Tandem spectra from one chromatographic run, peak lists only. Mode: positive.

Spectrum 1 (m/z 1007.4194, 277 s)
strong (>30%): 151.0394 337.1436 483.1794
medium (5-30%): 137.0587 138.0571 144.0635 151.0765 152.0461 168.0648 204.0848 205.1209 259.0980 283.1020 338.1475 349.1434 366.1417 484.1838 1007.4202

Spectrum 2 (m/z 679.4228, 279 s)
strong (>30%): 151.0395 353.1018 679.4249
medium (5-30%): 137.0576 165.0895 177.0900 203.1083 311.0919 311.1297 321.0778 322.1333 326.1113 327.1547 337.1415 341.1034 364.1297 676.3768 677.3697

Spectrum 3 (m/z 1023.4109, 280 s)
strong (>30%): 151.0391
medium (5-30%): 137.0592 138.0585 152.0416 186.0757 204.0845 205.1217 260.0952 274.0904 292.1032 297.1096 327.1589 339.1244 359.1304 497.1589 498.1633 527.1658 869.3534

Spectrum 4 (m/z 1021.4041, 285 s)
strong (>30%): 151.0392
medium (5-30%): 137.0593 138.0557 151.0784 152.0436 203.1050 204.0864 205.1229 259.0970 274.0885 297.1130 341.1077 363.1248 367.1168 497.1673 529.1835 897.3450 1021.4006

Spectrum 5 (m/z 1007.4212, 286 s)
strong (>30%): 151.0389 483.1810
medium (5-30%): 126.0543 137.0612 138.0560 152.0441 168.0653 205.1212 259.0968 347.1246 349.1465 359.1284 377.1414 484.1817 501.1872 991.4664 1007.4227
weak (<5%): 335.1330

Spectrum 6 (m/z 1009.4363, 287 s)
strong (>30%): 137.0593 151.0391 483.1782
medium (5-30%): 135.0428 144.0628 165.0898 204.0877 205.1223 207.1355 218.1250 311.1608 339.1551 347.1289 349.1442 359.1317 366.1440 484.1899 1009.4311

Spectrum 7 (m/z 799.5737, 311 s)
strong (>30%): 355.2645
medium (5-30%): 356.2660 357.2725 373.2738
weak (<5%): 159.1138 213.1622 241.1957 247.1660 261.1891 337.2546 338.2534 374.2776 727.5265 728.5415 745.5445

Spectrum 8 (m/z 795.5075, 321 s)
strong (>30%): 795.5095
medium (5-30%): 415.2542 416.2587 433.2619 434.2640 451.2730 452.2761 792.5531
weak (<5%): 84.0437 326.1741 359.2932 397.2482 421.2658 437.2741 439.2529 453.2799 791.5556 793.5532

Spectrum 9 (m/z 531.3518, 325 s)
strong (>30%): 219.1748 531.3497
medium (5-30%): 156.0751 529.2509
weak (<5%): 159.1167 184.8860 237.1436 529.3114

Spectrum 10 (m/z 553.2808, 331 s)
strong (>30%): 553.2816
medium (5-30%): 509.2549 525.2826 535.2719 550.6249 551.3563 551.6306
weak (<5%): 465.2423 481.2968 526.2873

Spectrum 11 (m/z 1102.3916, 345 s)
strong (>30%): 644.0103
medium (5-30%): 481.3658 482.3686 645.0137
weak (<5%): 483.3802 643.9062 646.0052

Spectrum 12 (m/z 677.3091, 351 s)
strong (>30%): 159.0428 349.1407 351.1575 352.1599 677.3078
medium (5-30%): 213.0881 214.0919 327.1589 350.1469
weak (<5%): 115.9632 137.0618 203.1016 353.1581 367.1114 367.1574 403.1400

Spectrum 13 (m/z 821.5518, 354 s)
strong (>30%): 821.5504
weak (<5%): 432.2930

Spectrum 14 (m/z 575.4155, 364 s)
strong (>30%): 575.4128
medium (5-30%): 395.3628 413.3785 535.2620
weak (<5%): 133.0995 173.1350 213.1621 276.0657 572.0314

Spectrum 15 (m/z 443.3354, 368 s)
strong (>30%): 443.3342
medium (5-30%): 165.0922 342.1146 343.1168 344.1193 345.1322 346.1254 357.1351 374.1079 376.1173 395.2067
weak (<5%): 85.0305 128.9633 309.1118 313.1422 337.2080 375.1109 420.1850

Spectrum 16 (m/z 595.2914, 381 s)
strong (>30%): 535.2717 595.2909
medium (5-30%): 536.2750 580.2758
weak (<5%): 433.1952 435.2686 462.2429 463.2415 496.2789 566.2553 567.2722 568.2874

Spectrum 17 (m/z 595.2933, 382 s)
strong (>30%): 535.2700 595.2906
medium (5-30%): 536.2764
weak (<5%): 449.2178 451.2435 461.2344 462.2371 463.2465 464.2582 467.2700 478.2713 507.2434 537.2795 566.2514 567.2626 580.2648 581.2698 593.3411

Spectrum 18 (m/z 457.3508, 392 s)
strong (>30%): 457.3513
weak (<5%): 83.0863 85.0308 213.0407 454.3871

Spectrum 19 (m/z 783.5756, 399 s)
strong (>30%): 355.2638
medium (5-30%): 337.2509 356.2666 357.2770 373.2737 729.5520
weak (<5%): 209.1349 213.1700 246.1584 374.2732 730.5389 780.4202

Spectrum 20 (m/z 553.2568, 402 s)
strong (>30%): 550.6303 551.6352 553.2575
medium (5-30%): 419.1804
weak (<5%): 420.1953

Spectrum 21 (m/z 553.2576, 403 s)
strong (>30%): 550.6287 551.6331 553.2570
medium (5-30%): 298.3471
weak (<5%): 117.9593

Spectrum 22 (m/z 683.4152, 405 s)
strong (>30%): 683.4130
medium (5-30%): 341.2708 365.1408
weak (<5%): 184.8862 339.2507 681.5597

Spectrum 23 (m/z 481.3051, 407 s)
strong (>30%): 196.1314 208.1333

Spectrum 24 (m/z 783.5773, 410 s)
strong (>30%): 355.2632 357.2790
medium (5-30%): 283.2636 356.2674 358.2844 373.2741 711.5419 729.5490 730.5450
weak (<5%): 195.1346 245.1579 247.1690 319.2412 337.2555 659.2850 693.2249 695.2227 712.5381

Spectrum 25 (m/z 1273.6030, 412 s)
strong (>30%): 581.2443 637.3045 638.3096
medium (5-30%): 582.2506 639.3170 659.2889
weak (<5%): 525.1861 637.3984 640.3146 660.2905

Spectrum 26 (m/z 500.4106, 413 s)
strong (>30%): 454.4077 500.4097
medium (5-30%): 455.4054
weak (<5%): 184.8871 456.4185 497.4315

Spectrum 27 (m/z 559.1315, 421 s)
strong (>30%): 559.1287
weak (<5%): 95.0857 184.8901 223.0629 224.0637 286.0110 301.0584 355.0748 357.0645

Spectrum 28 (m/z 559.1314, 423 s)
strong (>30%): 559.1323
weak (<5%): 80.9485 109.1007 145.1027 266.9959 282.0544 299.0622 557.4060

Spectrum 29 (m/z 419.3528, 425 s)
strong (>30%): 137.0589 177.0916 191.1077
medium (5-30%): 138.0638 149.0984 151.0756 163.0743 164.0796 184.8901 205.1222 371.2175
weak (<5%): 178.0927

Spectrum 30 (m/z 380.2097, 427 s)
strong (>30%): 170.9954 174.9906 181.0521 185.0106 189.0051 199.0027 199.0264
medium (5-30%): 131.0003 142.9996 153.0221 167.0135 167.0352 172.9913 184.9863 187.0064 200.9968 201.0203 203.0197

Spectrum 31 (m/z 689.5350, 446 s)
strong (>30%): 279.2318 357.2784
medium (5-30%): 161.1320 163.1494 165.1270 243.2120 261.2223 280.2361 297.2430 339.2679 358.2829 687.5005
weak (<5%): 137.1331 147.1180 215.1774 247.1663 311.2728 315.2505

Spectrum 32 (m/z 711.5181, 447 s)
strong (>30%): 711.5181
medium (5-30%): 337.2357 338.2427
weak (<5%): 80.9480 708.5533 709.5009 709.6174

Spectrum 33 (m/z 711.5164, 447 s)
strong (>30%): 337.2353 711.5173
medium (5-30%): 338.2398 709.4973
weak (<5%): 379.3139 597.3343 641.4050 709.6067

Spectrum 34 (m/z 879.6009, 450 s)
strong (>30%): 879.6021
medium (5-30%): 877.5814

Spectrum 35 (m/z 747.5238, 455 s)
strong (>30%): 747.5222
weak (<5%): 747.6525

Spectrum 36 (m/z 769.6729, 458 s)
strong (>30%): 179.0010 357.2792 358.2831 769.6772
medium (5-30%): 164.9841 180.9791 194.9963 196.9737 197.0133 210.9924 213.0064 229.0011 267.0902 339.2672 355.2629 435.2762 436.2857 449.2952

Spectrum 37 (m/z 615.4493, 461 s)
strong (>30%): 355.0698 615.4508
medium (5-30%): 223.0617 224.0651 225.0424 267.0015 267.9999 285.0124 287.0121 329.2421 335.2214 337.2332 356.0729 357.0682 361.0283 372.0994 613.3712 613.4412

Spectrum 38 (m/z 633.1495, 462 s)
strong (>30%): 633.1494
weak (<5%): 73.0472 223.0612 224.0632 225.0434 225.0629 281.0507 285.0100 286.0073 287.0080 299.0600 300.0633 301.0569 333.1188 355.0703 356.0724 357.0670 358.0638

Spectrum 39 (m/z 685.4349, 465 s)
strong (>30%): 685.4355
weak (<5%): 598.3967

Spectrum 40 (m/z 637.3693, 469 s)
strong (>30%): 637.3690
medium (5-30%): 283.2636 634.1486 635.1503
weak (<5%): 104.9920 132.9885 155.0356 196.0445 205.0094 221.0035 311.2928 355.2600 438.3503 439.3627 461.3407 554.3802 620.3668 635.4053

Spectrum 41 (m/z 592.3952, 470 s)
strong (>30%): 151.0746 310.3103 416.3633 417.3701
medium (5-30%): 109.1003 152.0810 175.0763 191.1079 216.0796 217.0856 309.3282 311.3093 317.2074 327.3382 355.0682 418.3757 482.3711 589.4429

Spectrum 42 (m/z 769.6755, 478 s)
strong (>30%): 179.0012 194.9959 197.0109 769.6758
medium (5-30%): 164.9840 180.9841 195.9976 196.9746 198.9906 210.9920 213.0067 214.0094 214.9852 229.0017 249.0786 267.0931 281.1088 435.2786

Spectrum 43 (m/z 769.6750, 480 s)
strong (>30%): 179.0021 769.6735
medium (5-30%): 164.9866 180.9817 194.9966 196.9779 197.0082 198.9911 213.0079 214.0059 229.0012 435.2784
weak (<5%): 180.0017 195.9944 210.9920 230.0034 267.0875 283.0901

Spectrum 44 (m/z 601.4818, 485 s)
strong (>30%): 601.4730
medium (5-30%): 164.9856 179.0017 194.9950 195.9961 196.9774 197.0125 198.9911 213.0061 229.0012 249.0818 261.2204 281.1114 417.2672 598.4504 599.4016 599.4649
weak (<5%): 229.9993

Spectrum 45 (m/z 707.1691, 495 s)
strong (>30%): 707.1682
medium (5-30%): 357.0674
weak (<5%): 223.0652 225.0472 266.9998 268.9950 282.0516 283.0499 285.0105 299.0635 301.0616 343.0174 355.0706 356.0674 358.0664 359.0270 372.1005 431.0879

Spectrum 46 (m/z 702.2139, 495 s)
strong (>30%): 223.0644 355.0707 356.0701 359.0292
medium (5-30%): 224.0628 225.0450 266.9987 281.0519 282.0534 285.0113 299.0623 341.0172 357.0704 360.0264 371.1017 372.1069 429.0861 430.0895

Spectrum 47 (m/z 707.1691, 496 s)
strong (>30%): 707.1669
medium (5-30%): 357.0667
weak (<5%): 223.0650 224.0626 225.0559 281.0528 282.0544 285.0084 299.0611 300.0663 343.0147 355.0700 356.0734 358.0702 359.0307 360.0306 361.0267 431.0849

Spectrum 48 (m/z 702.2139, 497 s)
strong (>30%): 223.0625 299.0627 355.0712 356.0713 359.0305
medium (5-30%): 73.0480 224.0650 225.0433 266.9980 281.0511 285.0103 341.0202 357.0684 360.0267 371.1005 429.0893 430.0903 445.1173

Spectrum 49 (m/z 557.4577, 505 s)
strong (>30%): 81.0716 85.1014 91.0546 109.1025 135.1179 142.9357 145.1009 187.1495 241.2029 251.2031 277.2184 305.2542 317.2523 345.2798 356.0820 486.4389 539.4423 555.4417

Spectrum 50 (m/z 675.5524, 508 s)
strong (>30%): 357.2794
medium (5-30%): 135.1185 142.9379 149.1322 221.1523 243.2131 265.2520 275.2040 283.2631 301.2146 358.2833 637.3659 673.5157
weak (<5%): 126.0224 209.1588 247.1678 359.2856

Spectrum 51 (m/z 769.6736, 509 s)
strong (>30%): 179.0022 194.9960 769.6723
medium (5-30%): 164.9865 180.0004 180.9812 195.9996 197.0109 198.9929 210.9918 213.0067 214.9878 229.0025 267.0902 435.2779 449.2888
weak (<5%): 263.0975 517.3937

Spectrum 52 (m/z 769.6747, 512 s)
strong (>30%): 179.0008 769.6728
medium (5-30%): 164.9866 180.9802 194.9961 195.9957 197.0125 210.9914 213.0085 214.9848 229.0014 247.0150 267.0925 281.1066 414.2982 435.2783
weak (<5%): 249.0808 436.2853

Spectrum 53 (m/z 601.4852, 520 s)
strong (>30%): 179.0012 194.9963 197.0115 229.0012 267.1289 324.2039 601.4846
medium (5-30%): 164.9865 179.9997 180.9810 198.9887 210.9905 213.0073 249.0855 281.1042 325.2054 557.5009 599.4620

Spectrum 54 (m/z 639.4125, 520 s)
strong (>30%): 324.2049 603.4365
medium (5-30%): 267.1349 283.2625 311.2952 325.2076 356.1941 526.4717 601.4172 604.4406 605.4397
weak (<5%): 80.9511 103.9874 155.0210 268.1327 284.2626 357.2774 469.3311

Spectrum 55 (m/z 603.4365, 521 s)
strong (>30%): 179.0015 194.9959 197.0105 267.1336 324.2038 601.4872 603.4367
medium (5-30%): 164.9852 180.9817 196.9757 198.9933 210.9918 213.0078 229.0048 323.1939 325.2067 557.5003 601.4188

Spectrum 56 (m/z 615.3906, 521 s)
strong (>30%): 279.2328 337.1660 339.1621
medium (5-30%): 170.9958 172.9930 185.0104 189.0062 195.0682 199.0255 203.0184 225.0462 267.0902 333.1355 335.1510 336.1468 338.1685 340.1675 613.3536

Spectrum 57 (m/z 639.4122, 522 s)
strong (>30%): 324.2053 603.4390 604.4443
medium (5-30%): 267.1378 283.2665 311.2943 325.2106 469.3304 601.4235 602.4224 605.4377
weak (<5%): 131.0087 253.1215 312.2977 323.2010 355.2646 356.1956 470.3224

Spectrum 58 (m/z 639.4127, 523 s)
strong (>30%): 324.2047 603.4362 604.4431
medium (5-30%): 104.9921 267.1332 283.2644 311.2969 325.2107 469.3298 470.3315 601.4247 602.4178 605.4418
weak (<5%): 137.0083 253.1222 284.2677 323.1919 526.4662

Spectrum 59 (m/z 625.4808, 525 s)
strong (>30%): 622.0288
medium (5-30%): 477.9889 540.0062 623.0316
weak (<5%): 393.9713 413.9765 415.9726 455.9876 475.9940 541.0090 558.0164

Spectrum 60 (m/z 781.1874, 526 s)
strong (>30%): 781.1868
medium (5-30%): 223.0643 299.0647 355.0718 356.0703 357.0681 359.0291 371.1004
weak (<5%): 266.9989 281.0535 285.0122 300.0634 341.0177 358.0709 360.0300 372.1015 373.1017 431.0875
